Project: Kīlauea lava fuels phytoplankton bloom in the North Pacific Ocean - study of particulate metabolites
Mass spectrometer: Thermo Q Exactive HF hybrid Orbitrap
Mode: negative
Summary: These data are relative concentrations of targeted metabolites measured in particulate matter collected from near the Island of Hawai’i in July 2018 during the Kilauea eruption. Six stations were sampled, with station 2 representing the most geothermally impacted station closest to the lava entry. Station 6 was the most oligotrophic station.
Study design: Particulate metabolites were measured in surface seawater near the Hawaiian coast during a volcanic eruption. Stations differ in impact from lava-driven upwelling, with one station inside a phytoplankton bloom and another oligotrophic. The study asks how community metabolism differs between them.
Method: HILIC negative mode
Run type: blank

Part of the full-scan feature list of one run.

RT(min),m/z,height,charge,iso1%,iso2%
9.27,134.9597,1.9e5,-,-,-
9.27,196.9027,4.5e4,-,-,-
9.29,560.8768,2.7e5,-,-,-
9.29,165.0400,1.2e5,-,-,-
9.30,148.9611,2.5e5,-,-,-
9.30,239.1402,2.2e5,-,-,-
9.30,102.0550,1.9e5,-,-,-
9.30,328.9063,1.2e5,-,-,-
9.30,84.0079,8.7e4,-,-,-
9.30,313.9315,6.7e4,-,-,-
9.30,120.9954,4.9e4,-,-,-
9.32,141.0006,1.8e5,-,-,-
9.32,61.0271,1.8e5,-,-,-
9.32,268.0716,1.6e5,-,-,-
9.32,194.9397,1.1e5,-,-,-
9.32,238.1282,1.1e5,-,-,-
9.32,105.0182,1.1e5,-,-,-
9.32,272.8839,8.3e4,-,-,-
9.32,228.9157,7.8e4,-,-,-
9.32,222.9151,6.9e4,-,-,-
9.32,187.0609,6.4e4,-,-,-
9.33,173.0814,1.6e5,-,-,-
9.33,140.0708,1.2e5,-,-,-
9.33,92.0495,1.0e5,-,-,-
9.33,60.9801,1.0e5,-,-,-
9.33,238.8700,9.8e4,-,-,-
9.33,234.8723,6.0e4,-,-,-
9.35,61.0016,2.8e5,-,-,-
9.35,240.0225,1.1e5,-,-,-
9.35,206.9523,1.1e5,-,-,-
9.35,256.8909,8.1e4,-,-,-
9.36,152.0014,9.1e4,-,-,-
9.36,199.1700,7.7e4,-,-,-
9.36,136.9358,7.7e4,-,-,-
9.38,190.9184,1.3e5,-,-,-
9.38,140.9647,1.1e5,-,-,-
9.40,121.0285,2.9e5,-,-,-
9.40,214.8326,1.2e5,-,-,-
9.40,180.9575,4.7e4,-,-,-
9.41,60.8695,3.0e5,-,-,-
9.41,77.9685,1.1e5,-,-,-
9.43,214.0807,2.5e5,-,-,-
9.43,60.9566,2.0e5,-,-,-
9.43,164.9388,1.1e5,-,-,-
9.43,76.9902,9.5e4,-,-,-
9.43,222.9301,8.5e4,-,-,-
9.43,79.9562,8.1e4,-,-,-
9.43,212.8344,6.6e4,-,-,-
9.44,132.9835,1.2e5,-,-,-
9.44,71.0126,7.4e4,-,-,-
9.46,98.0237,7.5e4,-,-,-
9.47,171.0657,2.5e5,-,-,-
9.47,60.9571,1.4e5,-,-,-
9.47,350.8679,1.4e5,-,-,-
9.47,227.7670,1.1e5,-,-,-
9.49,60.9743,1.3e5,-,-,-
9.49,127.8964,1.1e5,-,-,-
9.50,60.9475,1.9e5,-,-,-
9.50,173.8283,1.7e5,-,-,-
9.50,170.8327,8.9e4,-,-,-
9.50,172.8298,8.3e4,-,-,-
9.50,180.8397,5.8e4,-,-,-
9.52,61.0274,1.9e5,-,-,-
9.52,61.0092,1.2e5,-,-,-
9.52,101.0233,9.2e4,-,-,-
9.54,127.0755,1.3e5,-,-,-
9.54,61.0091,7.8e4,-,-,-
9.54,166.9274,7.3e4,-,-,-
9.54,186.8908,5.9e4,-,-,-
9.55,171.1385,8.0e4,-,-,-
9.55,137.9397,5.9e4,-,-,-
9.55,143.0342,4.3e4,-,-,-
9.57,258.8372,1.1e5,-,-,-
9.57,168.8357,5.8e4,-,-,-
9.58,61.1146,3.0e5,-,-,-
9.58,179.0556,2.4e5,-,-,-
9.58,87.0077,9.1e4,-,-,-
9.60,182.9296,2.0e5,-,-,-
9.60,137.8910,1.2e5,-,-,-
9.60,168.8317,9.9e4,-,-,-
9.60,328.1691,7.2e4,-,-,-
9.60,184.8937,6.7e4,-,-,-
9.60,212.0174,5.7e4,-,-,-
9.61,184.9268,1.1e5,-,-,-
9.61,88.0393,8.1e4,-,-,-
9.61,98.0237,8.0e4,-,-,-
9.61,256.8361,7.9e4,-,-,-
9.61,78.9657,7.0e4,-,-,-
9.61,257.8372,6.0e4,-,-,-
9.63,138.8593,1.9e5,-,-,-
9.63,216.0361,1.1e5,-,-,-
9.63,129.0547,5.2e4,-,-,-
9.64,105.0183,2.2e5,-,-,-
9.64,61.0360,1.4e5,-,-,-
9.64,293.1765,1.1e5,-,-,-
9.64,212.9284,1.0e5,-,-,-
9.64,110.9335,6.6e4,-,-,-
9.64,172.8413,6.6e4,-,-,-
9.66,161.0449,2.0e5,-,-,-
9.66,174.8388,1.2e5,-,-,-
9.66,224.8119,1.0e5,-,-,-
9.66,255.8377,8.2e4,-,-,-
9.66,331.0478,7.8e4,-,-,-
9.66,178.8428,5.9e4,-,-,-
9.67,193.0715,2.9e5,-,-,-
9.67,61.1147,2.7e5,-,-,-
9.67,60.9573,1.3e5,-,-,-
9.69,135.8939,3.0e5,-,-,-
9.69,149.0447,1.4e5,-,-,-
9.69,242.7868,8.7e4,-,-,-
9.69,164.0347,6.6e4,-,-,-
9.69,245.0437,5.9e4,-,-,-
9.69,147.0291,5.3e4,-,-,-
9.71,111.0190,1.9e5,-,-,-
9.71,211.9311,1.3e5,-,-,-
9.71,165.0399,1.2e5,-,-,-
9.71,137.9397,6.9e4,-,-,-
9.71,103.9979,5.1e4,-,-,-
9.72,242.1036,1.3e5,-,-,-
9.74,61.0270,1.3e5,-,-,-
9.74,311.9125,1.1e5,-,-,-
9.74,297.0459,5.3e4,-,-,-
9.75,61.0168,2.0e5,-,-,-
9.75,94.9560,8.6e4,-,-,-
9.75,238.1282,7.0e4,-,-,-
9.75,88.0029,6.2e4,-,-,-
9.75,173.8283,5.7e4,-,-,-
9.77,314.9059,1.8e5,-,-,-
9.77,313.9090,1.6e5,-,-,-
9.77,136.8798,1.5e5,-,-,-
9.77,240.7899,1.0e5,-,-,-
9.77,355.9583,1.0e5,-,-,-
9.77,108.9009,8.7e4,-,-,-
9.77,176.8584,8.4e4,-,-,-
9.77,304.0162,7.6e4,-,-,-
9.77,61.0090,6.2e4,-,-,-
9.77,359.9522,5.9e4,-,-,-
9.78,61.0036,1.5e5,-,-,-
9.78,60.9673,1.3e5,-,-,-
9.78,174.8604,9.2e4,-,-,-
9.78,182.8563,4.9e4,-,-,-
9.78,138.8747,4.9e4,-,-,-
9.78,227.2014,4.3e4,-,-,-
9.80,61.0170,2.5e5,-,-,-
9.80,276.9321,2.2e5,-,-,-
9.80,329.9232,1.3e5,-,-,-
9.80,135.8832,1.2e5,-,-,-
9.80,188.0924,7.3e4,-,-,-
9.81,331.9196,1.2e5,-,-,-
9.81,314.7263,1.1e5,-,-,-
9.81,260.7874,9.0e4,-,-,-
9.81,154.9150,4.4e4,-,-,-
9.81,341.9777,3.9e4,-,-,-
9.83,177.8594,9.5e4,-,-,-
9.83,110.9335,9.4e4,-,-,-
9.83,365.8894,8.8e4,-,-,-
9.83,197.9756,5.9e4,-,-,-
9.85,332.9165,2.3e5,1,23,-
9.85,336.8993,1.5e5,-,-,-
9.85,176.8428,9.1e4,-,-,-
9.85,275.9357,3.7e4,-,-,-
9.86,254.7704,2.3e5,-,-,-
9.86,262.7843,1.4e5,-,-,-
9.86,357.9553,1.2e5,-,-,-
9.86,417.9111,7.6e4,-,-,-
9.86,306.0132,5.5e4,-,-,-
9.88,169.0977,2.1e5,-,-,-
9.88,92.9588,1.4e5,-,-,-
9.88,259.9211,9.0e4,-,-,-
9.88,289.0703,6.0e4,-,-,-
9.88,61.0096,5.4e4,-,-,-
9.89,413.9170,8.4e4,-,-,-
9.89,312.7293,5.9e4,-,-,-
9.89,197.0680,5.8e4,-,-,-
9.91,202.8282,1.6e5,-,-,-
9.91,268.9020,1.4e5,-,-,-
9.92,96.9210,2.5e5,-,-,-
9.92,287.9119,2.1e5,-,-,-
9.92,366.8867,1.9e5,-,-,-
9.92,316.7232,1.1e5,-,-,-
9.92,415.9139,1.0e5,-,-,-
9.92,289.9091,8.9e4,-,-,-
9.92,61.0359,6.8e4,-,-,-
9.92,290.9064,6.3e4,-,-,-
9.92,252.9419,5.5e4,-,-,-
9.92,234.9291,4.0e4,-,-,-
9.94,108.9364,2.1e5,-,-,-
9.94,204.8252,1.9e5,-,-,-
9.94,234.9218,1.9e5,-,-,-
9.94,61.1147,1.7e5,-,-,-
9.94,198.9540,1.4e5,-,-,-
9.94,442.8676,1.3e5,-,-,-
9.94,178.8583,9.9e4,-,-,-
9.94,328.1694,4.4e4,-,-,-
9.94,228.0702,4.0e4,-,-,-
9.94,172.8298,2.9e4,-,-,-
9.96,107.0353,9.8e4,-,-,-
9.96,424.8571,5.7e4,-,-,-
9.96,74.9390,5.6e4,-,-,-
9.97,92.0495,3.7e4,-,-,-
